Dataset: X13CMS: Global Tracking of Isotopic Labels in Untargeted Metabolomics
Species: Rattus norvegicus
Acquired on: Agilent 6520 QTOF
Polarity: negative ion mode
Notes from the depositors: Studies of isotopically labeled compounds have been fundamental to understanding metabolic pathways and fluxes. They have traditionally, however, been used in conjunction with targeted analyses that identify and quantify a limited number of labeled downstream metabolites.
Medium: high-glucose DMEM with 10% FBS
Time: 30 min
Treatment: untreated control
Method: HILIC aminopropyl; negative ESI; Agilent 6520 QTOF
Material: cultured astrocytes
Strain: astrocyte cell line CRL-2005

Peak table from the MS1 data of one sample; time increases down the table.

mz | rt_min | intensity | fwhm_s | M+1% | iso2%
158.995 | 30.42 | 3.6e3 | 19 | - | -
263.003 | 30.47 | 2.7e3 | 24 | - | -
247.038 | 30.61 | 3.5e3 | 308 | - | -
159.000 | 30.63 | 3.3e3 | 9 | - | -
254.959 | 30.64 | 2.8e3 | 137 | - | -
271.085 | 30.69 | 3.1e3 | 157 | - | -
215.031 | 30.84 | 4.1e3 | 239 | - | -
338.995 | 30.88 | 2.4e3 | 48 | - | -
241.013 | 30.89 | 2.8e3 | 20 | - | -
61.989 | 30.91 | 1.2e4 | 229 | - | -
308.097 | 30.94 | 7.0e3 | 68 | - | -
258.984 | 30.94 | 3.5e3 | 251 | - | -
221.052 | 31.02 | 7.6e3 | 252 | - | -
143.025 | 31.06 | 4.0e3 | 120 | - | -
381.003 | 31.09 | 3.4e3 | 86 | - | -
256.994 | 31.13 | 5.9e3 | 107 | - | -
220.994 | 31.13 | 2.8e3 | 99 | - | -
252.969 | 31.19 | 4.7e3 | 115 | - | -
218.005 | 31.20 | 8.1e3 | 101 | - | -
374.988 | 31.22 | 4.4e3 | 73 | - | -
416.968 | 31.27 | 2.6e3 | 89 | - | -
284.028 | 31.31 | 3.2e3 | 85 | - | -
313.135 | 31.36 | 2.4e3 | 34 | - | -
334.964 | 31.38 | 2.9e3 | 100 | - | -
187.008 | 31.39 | 4.4e3 | 99 | - | -
241.014 | 31.41 | 4.3e3 | 67 | - | -
237.991 | 31.42 | 5.9e3 | 109 | - | -
219.003 | 31.44 | 2.8e3 | 74 | - | -
173.005 | 31.45 | 3.5e3 | 83 | - | -
394.977 | 31.47 | 2.9e3 | 70 | - | -
320.991 | 31.47 | 2.5e3 | 119 | - | -
301.015 | 31.47 | 2.5e3 | 51 | - | -
359.011 | 31.49 | 6.7e3 | 77 | - | -
208.934 | 31.49 | 2.8e3 | 65 | - | -
318.992 | 31.52 | 7.0e3 | 89 | - | -
317.000 | 31.52 | 3.3e3 | 83 | - | -
285.024 | 31.55 | 2.6e3 | 69 | - | -
343.034 | 31.67 | 5.3e3 | 71 | - | -
154.946 | 31.70 | 2.5e3 | 165 | - | -
254.953 | 31.75 | 3.8e3 | 122 | - | -
258.978 | 32.00 | 4.2e3 | 114 | - | -
160.015 | 32.17 | 2.5e3 | 117 | - | -
241.011 | 32.19 | 3.8e3 | 14 | - | -
241.014 | 32.28 | 3.7e3 | 38 | - | -
159.013 | 32.35 | 1.2e4 | 128 | - | -
267.072 | 32.39 | 2.5e3 | 30 | - | -
285.098 | 32.41 | 3.7e3 | 46 | - | -
117.003 | 32.41 | 2.9e3 | 105 | - | -
274.058 | 32.49 | 2.7e3 | 96 | - | -
132.981 | 32.64 | 3.0e3 | 83 | - | -
333.056 | 32.66 | 5.0e3 | 22 | - | -
122.967 | 32.81 | 2.4e3 | 23 | - | -
56.996 | 32.83 | 6.6e3 | 30 | - | -
134.970 | 32.85 | 5.4e3 | 38 | - | -
100.985 | 32.85 | 5.3e3 | 27 | - | -
116.961 | 32.85 | 4.0e3 | 43 | - | -
198.962 | 32.85 | 2.8e3 | 50 | - | -
164.977 | 32.85 | 2.5e3 | 38 | - | -
96.977 | 32.91 | 5.2e3 | 99 | - | -
154.011 | 32.97 | 1.0e4 | 13 | - | -
208.019 | 32.97 | 3.7e3 | 15 | - | -
214.027 | 32.99 | 5.5e3 | 23 | - | -
250.030 | 33.03 | 2.8e3 | 33 | - | -
250.027 | 33.05 | 2.8e3 | 17 | - | -
287.047 | 33.06 | 6.5e3 | 17 | - | -
323.042 | 33.10 | 6.6e3 | 27 | - | -
115.003 | 33.11 | 4.0e3 | 22 | - | -
135.038 | 33.13 | 1.1e4 | 32 | - | -
470.092 | 33.13 | 4.4e3 | 21 | - | -
304.070 | 33.13 | 2.7e3 | 27 | - | -
464.082 | 33.13 | 2.5e3 | 15 | - | -
484.105 | 33.16 | 5.0e3 | 22 | - | -
492.073 | 33.16 | 2.6e3 | 24 | - | -
244.014 | 33.17 | 8.3e3 | 30 | - | -
500.079 | 33.17 | 5.0e3 | 21 | - | -
355.036 | 33.17 | 3.0e3 | 18 | - | -
150.057 | 33.19 | 5.0e3 | 24 | - | -
339.056 | 33.21 | 5.1e3 | 17 | - | -
293.100 | 33.21 | 3.1e3 | 21 | - | -
506.089 | 33.22 | 4.0e3 | 22 | - | -
355.033 | 33.22 | 3.1e3 | 13 | - | -
130.043 | 33.24 | 3.5e3 | 22 | - | -
522.062 | 33.24 | 3.5e3 | 23 | - | -
353.031 | 33.27 | 1.1e4 | 25 | 19 | -
338.060 | 33.28 | 3.7e3 | 25 | - | -
129.038 | 33.28 | 3.3e3 | 20 | - | -
359.041 | 33.28 | 2.9e3 | 32 | - | -
169.029 | 33.30 | 2.9e3 | 42 | - | -
229.043 | 33.31 | 3.0e3 | 33 | - | -
184.000 | 33.38 | 6.3e3 | 39 | - | -
170.033 | 33.39 | 3.6e3 | 39 | - | -
831.127 | 33.42 | 5.2e3 | 15 | 41 | 24
809.148 | 33.44 | 1.0e4 | 14 | 32 | 19
208.019 | 33.50 | 4.2e3 | 23 | - | -
540.048 | 33.53 | 8.1e3 | 20 | 26 | -
160.060 | 33.55 | 1.1e4 | 20 | - | -
684.077 | 33.55 | 4.2e3 | 19 | 36 | -
245.111 | 33.55 | 3.1e3 | 26 | - | -
562.030 | 33.60 | 3.3e3 | 15 | - | -
189.001 | 33.78 | 3.5e3 | 22 | - | -
